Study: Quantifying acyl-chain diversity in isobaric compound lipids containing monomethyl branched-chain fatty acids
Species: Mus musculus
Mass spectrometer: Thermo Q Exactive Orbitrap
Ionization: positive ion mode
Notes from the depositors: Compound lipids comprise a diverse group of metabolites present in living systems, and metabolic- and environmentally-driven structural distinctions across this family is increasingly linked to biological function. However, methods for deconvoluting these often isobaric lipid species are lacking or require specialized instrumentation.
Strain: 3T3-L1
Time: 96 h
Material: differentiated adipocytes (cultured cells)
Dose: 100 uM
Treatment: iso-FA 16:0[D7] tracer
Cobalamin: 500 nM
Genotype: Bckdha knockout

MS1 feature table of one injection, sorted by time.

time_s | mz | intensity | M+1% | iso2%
177 | 710.516 | 9.0e5 | 76 | -
177 | 602.449 | 8.6e5 | 24 | -
177 | 850.784 | 5.6e5 | - | -
177 | 822.753 | 5.6e5 | - | -
177 | 848.770 | 5.5e5 | - | -
177 | 820.738 | 5.4e5 | - | -
178 | 550.405 | 6.1e5 | - | -
179 | 436.342 | 3.1e6 | - | -
179 | 675.509 | 2.4e6 | 24 | -
179 | 761.549 | 8.1e5 | - | -
179 | 654.421 | 7.9e5 | 42 | -
179 | 659.481 | 7.8e5 | 82 | -
179 | 528.391 | 4.2e5 | - | -
179 | 701.405 | 3.1e5 | - | -
180 | 456.352 | 6.9e5 | - | -
180 | 382.295 | 3.6e5 | - | -
181 | 378.321 | 4.0e5 | - | -
182 | 790.590 | 1.8e6 | 40 | -
182 | 288.289 | 1.7e6 | 17 | -
182 | 296.258 | 8.1e5 | - | -
182 | 608.448 | 5.3e5 | 71 | -
182 | 339.154 | 4.7e5 | - | -
182 | 806.564 | 3.9e5 | 44 | -
183 | 688.501 | 4.7e5 | 72 | -
183 | 514.395 | 4.5e5 | 29 | -
183 | 739.538 | 4.0e5 | 86 | -
183 | 557.413 | 4.0e5 | 59 | -
183 | 908.634 | 3.5e5 | 59 | -
183 | 437.345 | 8.9e5 | 17 | -
183 | 449.148 | 4.0e5 | - | -
183 | 387.193 | 3.4e5 | - | -
184 | 298.274 | 6.8e5 | 21 | -
184 | 848.631 | 6.3e5 | 43 | -
184 | 334.295 | 5.9e5 | 22 | -
184 | 550.269 | 5.9e5 | 30 | -
184 | 359.326 | 3.3e5 | - | -
185 | 432.251 | 5.0e5 | - | -
185 | 637.469 | 3.2e5 | 70 | -
185 | 263.081 | 3.2e5 | - | -
186 | 616.442 | 7.0e5 | - | -
187 | 840.567 | 4.4e5 | - | -
189 | 338.266 | 7.2e5 | 17 | -
189 | 361.342 | 6.2e5 | - | -
190 | 452.321 | 4.4e5 | - | -
190 | 336.250 | 3.1e5 | - | -
190 | 796.541 | 6.3e5 | - | -
190 | 624.411 | 5.4e5 | 38 | -
192 | 316.284 | 4.6e5 | - | -
192 | 797.544 | 3.3e5 | - | -
195 | 674.483 | 3.5e5 | - | -
196 | 752.515 | 7.6e5 | 43 | -
201 | 708.489 | 9.0e5 | - | -
206 | 388.212 | 5.9e5 | - | -
210 | 664.463 | 1.0e6 | - | -
217 | 620.437 | 1.2e6 | 39 | 7
228 | 576.411 | 1.1e6 | 37 | -
228 | 280.263 | 8.0e5 | 18 | -
229 | 267.172 | 1.3e6 | 14 | -
232 | 532.384 | 8.9e5 | 32 | -
235 | 316.321 | 3.5e5 | - | -
237 | 399.250 | 3.2e5 | - | -
239 | 301.141 | 3.7e5 | - | -
240 | 279.159 | 8.6e5 | 17 | -
240 | 488.358 | 5.9e5 | - | -
248 | 444.332 | 3.3e5 | 25 | -
268 | 494.324 | 1.3e6 | - | -
271 | 495.327 | 3.2e5 | 17 | -
293 | 544.340 | 3.4e5 | 30 | -
300 | 331.340 | 6.2e5 | - | -
302 | 330.336 | 2.9e6 | - | -
307 | 320.256 | 3.2e5 | 20 | -
307 | 343.331 | 1.2e6 | 22 | 3
307 | 280.263 | 1.0e6 | 18 | -
308 | 298.274 | 1.3e6 | 20 | 2
338 | 530.288 | 4.3e5 | 28 | -
368 | 367.176 | 3.2e5 | - | -
370 | 413.182 | 5.0e5 | - | -
370 | 345.194 | 1.9e6 | 18 | 2
370 | 605.430 | 3.6e5 | - | -
371 | 551.445 | 7.6e5 | 32 | -
376 | 283.224 | 3.1e6 | 16 | -
383 | 413.266 | 1.0e6 | - | -
396 | 346.331 | 6.7e5 | - | -
428 | 522.355 | 5.9e5 | - | -
434 | 496.340 | 9.2e5 | - | -
448 | 272.258 | 9.8e5 | - | -
462 | 219.174 | 5.1e5 | 15 | -
464 | 681.342 | 8.0e5 | - | -
464 | 668.347 | 4.4e5 | - | -
464 | 654.331 | 3.2e6 | 38 | 8
464 | 724.409 | 1.7e6 | 44 | 10
465 | 738.425 | 1.7e6 | 43 | 11
465 | 710.393 | 7.8e5 | - | -
465 | 659.286 | 5.7e5 | 37 | -
465 | 696.378 | 6.1e5 | - | -
479 | 420.331 | 9.5e5 | - | -
479 | 448.362 | 8.6e5 | - | -
513 | 711.397 | 3.3e5 | - | -
519 | 848.769 | 4.1e5 | 58 | -
519 | 822.752 | 3.3e5 | 49 | -
519 | 820.737 | 3.2e5 | 64 | -
519 | 850.784 | 3.1e5 | 53 | 29
525 | 374.326 | 9.1e5 | - | -
525 | 333.282 | 3.3e5 | - | -
526 | 346.294 | 1.4e6 | 19 | -
526 | 362.316 | 5.7e5 | - | -
526 | 353.208 | 4.5e5 | 29 | -
528 | 388.341 | 4.8e5 | 27 | -
528 | 332.279 | 1.6e6 | - | -
528 | 241.179 | 1.4e6 | 16 | -
528 | 301.237 | 1.4e6 | 20 | 3
530 | 848.769 | 3.3e5 | 45 | -
536 | 822.753 | 3.2e5 | 46 | -
544 | 848.768 | 3.9e5 | 60 | -
544 | 820.737 | 3.6e5 | 52 | -
552 | 682.362 | 3.1e5 | 48 | -
555 | 848.769 | 3.2e5 | - | -
557 | 438.297 | 4.0e5 | - | -
632 | 848.770 | 4.5e5 | 59 | -
632 | 850.785 | 3.9e5 | 54 | -
632 | 822.754 | 3.8e5 | 54 | -
632 | 820.738 | 3.7e5 | 57 | -
639 | 374.362 | 2.4e6 | 24 | 3
671 | 354.336 | 5.0e5 | 26 | 2
671 | 820.738 | 3.5e5 | 55 | -
672 | 848.770 | 4.3e5 | - | -
672 | 850.785 | 3.6e5 | 52 | -
672 | 822.754 | 3.6e5 | - | -
676 | 848.770 | 4.5e5 | 58 | -
676 | 822.754 | 3.8e5 | 54 | -
676 | 820.738 | 3.7e5 | 52 | -
679 | 525.374 | 4.1e5 | - | -
680 | 524.371 | 1.4e6 | - | -
686 | 848.769 | 1.1e6 | 59 | -
686 | 822.753 | 9.3e5 | 55 | -
686 | 820.738 | 9.1e5 | 54 | -
686 | 850.784 | 8.9e5 | 50 | -
686 | 876.800 | 5.6e5 | 58 | -
686 | 846.754 | 4.9e5 | 65 | -
686 | 874.785 | 3.5e5 | 67 | -
686 | 818.723 | 3.3e5 | 57 | -
695 | 848.769 | 5.5e5 | 57 | -
695 | 850.784 | 4.9e5 | - | -
695 | 822.753 | 4.3e5 | 65 | -
695 | 820.738 | 4.0e5 | 57 | -
696 | 382.440 | 7.7e5 | 28 | 4
709 | 848.769 | 5.0e5 | 56 | -
709 | 820.738 | 3.3e5 | 57 | -
714 | 482.324 | 4.6e5 | 25 | -
714 | 848.769 | 4.0e5 | 62 | -
714 | 850.784 | 3.6e5 | 58 | -
714 | 822.753 | 3.2e5 | 56 | -
724 | 848.769 | 7.6e5 | 57 | -
724 | 820.738 | 7.0e5 | 51 | -
724 | 822.753 | 6.9e5 | 56 | -
724 | 850.784 | 5.9e5 | 53 | -
724 | 846.754 | 3.7e5 | 60 | -
724 | 876.800 | 3.7e5 | 57 | -
726 | 848.769 | 9.1e5 | 56 | -
726 | 822.753 | 8.4e5 | 55 | -
726 | 820.738 | 8.4e5 | 57 | -
726 | 850.784 | 7.4e5 | 51 | -
726 | 846.754 | 4.5e5 | 59 | -
726 | 876.800 | 4.2e5 | 58 | -
726 | 818.722 | 3.3e5 | 56 | -
737 | 850.784 | 3.5e5 | - | -
740 | 822.754 | 3.9e5 | 56 | -
740 | 820.738 | 3.6e5 | - | -
740 | 849.773 | 3.1e5 | - | -
746 | 431.384 | 4.8e5 | - | -
749 | 388.342 | 3.3e5 | - | -
749 | 406.252 | 4.5e5 | 33 | 6
749 | 848.770 | 3.4e5 | 54 | -
749 | 850.784 | 3.1e5 | 52 | -
750 | 368.425 | 7.0e5 | - | -
757 | 848.769 | 4.4e5 | 60 | -
757 | 850.784 | 3.9e5 | 58 | -
757 | 822.754 | 3.9e5 | 57 | -
757 | 820.738 | 3.3e5 | 55 | -
762 | 343.284 | 4.9e5 | - | -
762 | 820.738 | 3.2e5 | 52 | -
765 | 427.378 | 6.2e5 | - | -
767 | 848.769 | 7.0e5 | 61 | -
767 | 850.784 | 6.7e5 | 49 | -
767 | 822.753 | 6.6e5 | 54 | -
767 | 820.738 | 5.8e5 | 55 | -
767 | 846.754 | 3.2e5 | 64 | -
768 | 876.800 | 3.9e5 | 62 | -
770 | 848.769 | 1.0e6 | 58 | -
770 | 822.753 | 1.0e6 | 49 | -
770 | 820.738 | 9.7e5 | 55 | -
770 | 846.753 | 5.4e5 | 59 | -
770 | 818.723 | 4.0e5 | 57 | -
770 | 874.785 | 3.3e5 | 67 | -
777 | 848.769 | 8.6e5 | 58 | -
777 | 822.753 | 7.3e5 | 51 | -
777 | 850.784 | 7.2e5 | 53 | -
777 | 820.738 | 6.4e5 | 55 | -
777 | 876.800 | 4.9e5 | 57 | -
777 | 846.754 | 3.6e5 | 65 | -
